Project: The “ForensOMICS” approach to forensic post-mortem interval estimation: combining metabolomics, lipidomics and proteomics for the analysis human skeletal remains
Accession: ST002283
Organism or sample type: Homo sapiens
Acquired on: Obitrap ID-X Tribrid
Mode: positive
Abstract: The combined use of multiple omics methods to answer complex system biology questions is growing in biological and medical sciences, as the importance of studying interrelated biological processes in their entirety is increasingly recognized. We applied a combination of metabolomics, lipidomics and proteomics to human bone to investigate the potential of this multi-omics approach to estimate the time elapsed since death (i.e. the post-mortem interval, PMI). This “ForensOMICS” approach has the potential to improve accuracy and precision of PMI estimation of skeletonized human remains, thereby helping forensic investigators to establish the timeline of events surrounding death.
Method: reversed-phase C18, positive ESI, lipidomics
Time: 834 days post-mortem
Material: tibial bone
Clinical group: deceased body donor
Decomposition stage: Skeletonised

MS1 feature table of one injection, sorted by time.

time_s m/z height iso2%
81 924.141 2.4e5 -
81 859.103 1.9e5 -
81 665.978 1.9e5 -
82 637.115 2.8e5 -
82 713.010 2.8e5 -
82 656.530 2.5e5 -
82 710.002 2.3e5 -
82 876.404 2.2e5 -
82 675.872 2.4e5 -
82 690.997 1.9e5 -
83 902.127 3.3e5 -
83 922.668 1.8e5 -
84 656.416 2.0e5 -
85 1080.798 3.4e5 -
85 1008.740 2.9e5 -
86 744.583 2.1e5 -
89 1168.850 4.2e5 -
89 964.716 4.0e5 -
89 443.336 3.8e5 -
89 575.413 3.7e5 -
89 640.405 3.7e5 -
89 619.439 3.7e5 -
89 930.079 3.6e5 -
89 655.080 3.6e5 -
89 1052.766 3.4e5 -
89 663.462 3.2e5 -
89 561.397 2.9e5 -
89 1140.819 2.8e5 -
89 473.345 2.4e5 -
89 517.372 2.4e5 -
89 708.492 1.9e5 -
90 625.729 6.2e5 -
90 567.027 9.1e5 -
90 1062.526 2.4e5 -
91 537.677 8.8e5 -
91 611.054 6.2e5 -
91 567.695 4.7e5 -
91 820.514 4.2e5 -
91 508.995 3.5e5 -
91 582.372 3.4e5 -
91 1067.522 2.7e5 -
91 669.756 2.5e5 -
91 1001.169 1.9e5 -
91 596.378 8.2e5 -
91 523.671 4.5e5 -
91 1004.502 3.0e5 -
92 581.703 7.3e5 -
92 626.063 4.4e5 -
93 552.352 9.1e5 -
93 863.537 8.1e5 -
93 493.651 8.1e5 -
93 567.362 7.5e5 -
93 885.550 5.3e5 -
93 640.739 4.7e5 -
93 577.869 4.6e5 -
93 999.500 4.5e5 -
93 494.320 4.3e5 -
93 611.722 3.5e5 -
93 966.483 3.5e5 -
93 896.456 3.2e5 -
93 655.415 2.6e5 -
93 756.902 4.0e5 -
93 1024.508 3.7e5 -
94 743.402 4.2e5 -
94 810.414 3.8e5 -
94 796.919 3.1e5 -
94 555.353 7.9e5 -
94 493.986 7.1e5 -
94 464.300 5.8e5 -
94 821.938 4.8e5 -
94 697.859 4.7e5 -
94 966.991 4.6e5 -
94 1046.517 4.3e5 -
94 833.414 4.2e5 -
94 679.374 3.9e5 -
94 517.791 3.6e5 -
94 725.864 2.6e5 -
95 631.349 5.3e5 -
95 577.367 8.0e5 -
95 782.897 5.0e5 -
95 710.350 4.5e5 -
95 489.315 4.5e5 -
95 856.432 4.1e5 -
95 622.396 3.3e5 -
96 806.416 6.2e5 -
96 533.341 6.1e5 -
96 714.359 5.7e5 -
96 566.318 5.0e5 -
96 735.381 4.9e5 -
96 736.362 4.3e5 -
96 775.900 3.6e5 -
96 778.414 3.4e5 -
96 620.823 3.3e5 -
96 646.323 2.9e5 -
97 723.382 6.2e5 -
97 742.903 5.7e5 -
97 876.460 5.7e5 -
97 630.346 5.5e5 -
97 611.317 5.5e5 -
97 779.407 5.3e5 -
97 649.333 5.2e5 -
97 680.374 5.1e5 -
97 608.305 4.8e5 -
97 445.289 4.8e5 -
97 781.420 4.7e5 -
97 785.394 4.7e5 -
97 686.875 4.5e5 -
97 850.444 4.1e5 -
97 934.470 4.0e5 -
97 796.399 3.8e5 -
97 621.894 8.9e5 -
97 740.464 7.9e5 -
97 698.360 7.9e5 -
97 708.370 7.7e5 -
97 793.423 7.7e5 -
97 607.322 7.3e5 -
97 692.373 7.0e5 -
97 749.397 6.8e5 -
97 722.383 6.7e5 -
97 694.389 6.7e5 -
97 748.398 6.5e5 -
97 652.346 6.2e5 -
97 635.316 6.2e5 -
97 593.305 5.7e5 -
97 751.414 5.4e5 -
97 511.328 5.2e5 -
97 538.262 5.2e5 -
97 609.300 5.2e5 -
97 439.231 5.1e5 -
97 704.372 5.1e5 -
97 597.300 5.0e5 -
97 623.352 5.0e5 -
97 761.393 5.0e5 -
97 582.289 4.9e5 -
97 706.869 4.7e5 -
97 724.395 4.7e5 -
97 467.301 4.6e5 -
97 699.383 4.5e5 -
97 747.892 3.8e5 -
97 930.466 3.3e5 -
98 665.363 7.8e5 -
98 720.368 7.4e5 -
98 623.316 7.0e5 -
98 469.241 7.0e5 -
98 554.293 6.3e5 -
98 496.289 6.0e5 -
98 789.424 5.7e5 -
98 710.384 5.5e5 -
98 720.404 5.2e5 -
98 846.448 4.4e5 -
98 777.425 4.2e5 -
98 765.426 4.1e5 -
98 576.277 3.9e5 -
98 719.384 3.0e5 -
98 453.283 8.0e5 -
98 664.342 7.5e5 -
98 742.388 7.3e5 -
98 637.331 6.7e5 -
98 621.336 6.2e5 -
98 635.352 5.2e5 -
98 661.331 5.0e5 -
98 786.377 4.7e5 -
98 526.298 4.7e5 -
98 633.335 4.3e5 -
98 568.273 3.7e5 -
98 814.419 3.4e5 -
99 696.438 9.5e5 -
99 489.244 9.4e5 -
99 396.225 9.3e5 -
99 477.245 9.2e5 -
99 538.299 8.7e5 -
99 483.257 7.6e5 -
99 580.309 7.5e5 -
99 625.335 7.5e5 -
99 497.273 7.4e5 -
99 569.312 7.4e5 -
99 616.309 7.3e5 -
99 552.314 7.2e5 -
99 578.293 6.9e5 -
99 371.229 6.8e5 -
99 481.241 6.8e5 -
99 455.262 6.7e5 -
99 629.338 6.6e5 -
99 659.350 6.5e5 -
99 453.247 6.5e5 -
99 608.339 6.5e5 -
99 550.299 6.3e5 -
99 537.267 6.3e5 -
99 441.246 6.2e5 -
99 595.321 6.1e5 -
99 613.339 6.1e5 -
99 566.294 6.0e5 -
99 524.284 5.8e5 -
99 425.252 5.8e5 -
99 594.325 5.8e5 -
99 422.204 5.7e5 -
99 694.353 5.6e5 -
99 552.279 5.6e5 -
99 805.420 5.5e5 -
99 443.335 5.5e5 -
99 568.310 5.5e5 -
99 637.367 5.4e5 -
99 465.246 5.3e5 -
99 668.373 5.2e5 -
99 736.401 5.0e5 -
99 606.324 5.0e5 -
99 356.230 5.0e5 -
99 596.340 5.0e5 -
99 771.376 4.9e5 -
99 467.226 4.8e5 -
99 384.189 4.8e5 -
99 466.230 4.7e5 -
99 540.315 4.6e5 -
99 451.230 4.5e5 -
99 667.377 4.5e5 -
99 679.341 4.5e5 -
99 368.193 4.4e5 -
99 763.414 4.4e5 -
99 452.395 4.3e5 -
99 526.263 4.2e5 -
99 762.414 4.0e5 -
99 596.303 3.9e5 -
99 411.236 3.9e5 -
99 535.250 3.7e5 -
99 639.383 3.6e5 -
99 572.319 3.6e5 -
99 616.459 3.5e5 -
99 547.286 3.4e5 -
99 647.314 3.2e5 -
99 631.354 3.1e5 -
99 632.303 2.7e5 -
99 495.257 9.7e5 -
99 517.240 8.3e5 -
99 651.348 8.0e5 -
99 519.255 7.8e5 -
99 440.215 7.1e5 -
99 511.288 7.0e5 -
99 354.214 7.0e5 -
99 531.255 6.7e5 -
99 398.204 6.7e5 -
99 446.202 5.9e5 -
99 383.193 5.9e5 -
99 392.192 5.9e5 -
99 687.346 5.9e5 -
99 525.267 5.9e5 -
99 469.278 5.6e5 -
99 609.340 5.3e5 -
99 481.278 5.3e5 -
99 578.330 5.2e5 -
99 622.323 5.2e5 -
99 716.372 5.1e5 -
99 689.361 5.0e5 -
99 507.256 5.0e5 -
99 505.240 5.0e5 -
99 677.361 4.9e5 -
99 384.225 4.8e5 -
99 491.223 4.7e5 -
99 744.369 4.6e5 -
99 666.362 4.6e5 -
99 600.314 4.6e5 -
99 564.278 4.6e5 -
99 463.230 4.5e5 -
99 522.304 4.5e5 -
99 639.348 4.5e5 -
99 518.272 4.5e5 -
99 647.351 4.3e5 -
99 860.519 4.3e5 -
99 521.271 4.2e5 -
99 643.320 4.1e5 -
99 492.245 4.0e5 -
99 534.269 4.0e5 -
99 428.214 4.0e5 -
99 461.251 4.0e5 -
99 533.234 4.0e5 -
99 452.214 3.9e5 -
99 454.230 3.9e5 -
99 645.334 3.9e5 -
99 549.266 3.8e5 -
99 458.206 3.7e5 -
99 390.176 3.6e5 -
99 624.337 3.6e5 -
99 456.246 3.4e5 -
99 428.251 3.0e5 -
99 364.197 2.8e5 -
99 607.356 2.7e5 -
100 509.273 7.8e5 -
100 426.235 7.7e5 -
100 367.198 7.1e5 -
100 663.346 6.8e5 -
100 418.207 6.4e5 -
100 548.282 6.3e5 -
100 370.209 5.9e5 -
100 369.178 5.7e5 -
100 546.266 5.7e5 -
100 533.270 5.6e5 -
100 380.193 5.4e5 -
100 353.182 5.2e5 -
100 378.177 5.1e5 -
100 505.276 5.0e5 -
100 673.330 4.9e5 -
100 410.204 4.6e5 -
100 412.256 4.6e5 -
100 672.337 4.5e5 -
100 503.224 4.2e5 -
100 381.177 4.0e5 -
100 602.329 3.9e5 -
100 580.346 3.9e5 -
100 475.229 3.8e5 -
100 574.297 3.8e5 -
100 406.171 3.7e5 -
100 464.212 3.5e5 -
100 542.270 3.4e5 -
100 501.246 2.9e5 -
100 625.368 2.8e5 -
100 497.252 2.7e5 -
100 550.335 2.7e5 -
100 468.245 2.4e5 -
100 447.234 7.8e5 -
100 378.213 6.2e5 -
100 434.239 6.1e5 -
100 448.218 5.6e5 -
100 560.281 5.3e5 -
100 630.323 5.1e5 -
100 406.208 5.0e5 -
100 363.165 4.9e5 -
100 491.260 4.8e5 -
100 545.271 4.7e5 -
100 420.223 4.6e5 -
100 408.225 4.5e5 -
100 523.287 4.3e5 -
100 657.336 4.3e5 -
100 588.313 4.2e5 -
100 449.251 4.2e5 -
100 400.219 4.1e5 -
100 519.291 4.0e5 -
100 572.281 3.8e5 -
100 427.267 3.8e5 -
100 365.182 3.7e5 -
100 493.278 3.6e5 -
100 671.349 3.5e5 -
100 461.291 3.4e5 -
100 352.198 3.2e5 -
100 442.267 2.8e5 -
100 374.181 2.8e5 -
100 513.303 2.7e5 -
101 419.191 8.2e5 -
101 475.265 6.5e5 -
101 440.251 6.2e5 -
101 517.276 6.1e5 -
101 452.251 5.8e5 -
101 410.241 5.5e5 -
101 395.193 5.5e5 -
101 590.330 5.4e5 -
101 503.261 5.1e5 -
101 398.240 5.1e5 -
101 392.229 5.0e5 -
101 728.443 5.0e5 -
101 370.246 4.5e5 -
101 493.242 3.7e5 -
101 437.251 3.5e5 -
101 417.176 3.4e5 -
101 389.219 3.1e5 -
101 386.241 2.8e5 -
102 495.293 5.4e5 -
102 450.235 3.6e5 -
102 381.214 3.5e5 -
102 483.293 3.2e5 -
102 457.278 2.6e5 -
102 355.198 8.0e5 -
102 353.219 4.6e5 -
102 432.223 4.3e5 -
102 355.235 3.7e5 -
102 476.250 3.6e5 -
102 418.244 3.1e5 -
102 379.198 3.1e5 -
102 369.214 2.7e5 -
102 535.286 2.4e5 -
102 422.240 2.4e5 -
102 359.170 2.4e5 -
103 667.414 9.2e5 -
103 377.181 8.0e5 -
103 684.416 5.7e5 -
103 474.234 5.6e5 -
103 462.234 5.3e5 -
103 460.218 5.1e5 -
103 404.228 5.1e5 -
103 377.217 5.0e5 -
103 640.390 4.9e5 -
103 772.470 4.9e5 -
103 363.202 4.7e5 -
103 689.929 4.3e5 -
103 711.440 4.3e5 -
103 375.202 4.0e5 -
103 558.351 3.9e5 -
103 436.219 3.9e5 -
103 399.309 3.7e5 -
103 405.212 3.3e5 -
103 596.365 3.3e5 -
103 454.266 3.1e5 -
103 436.255 2.8e5 -
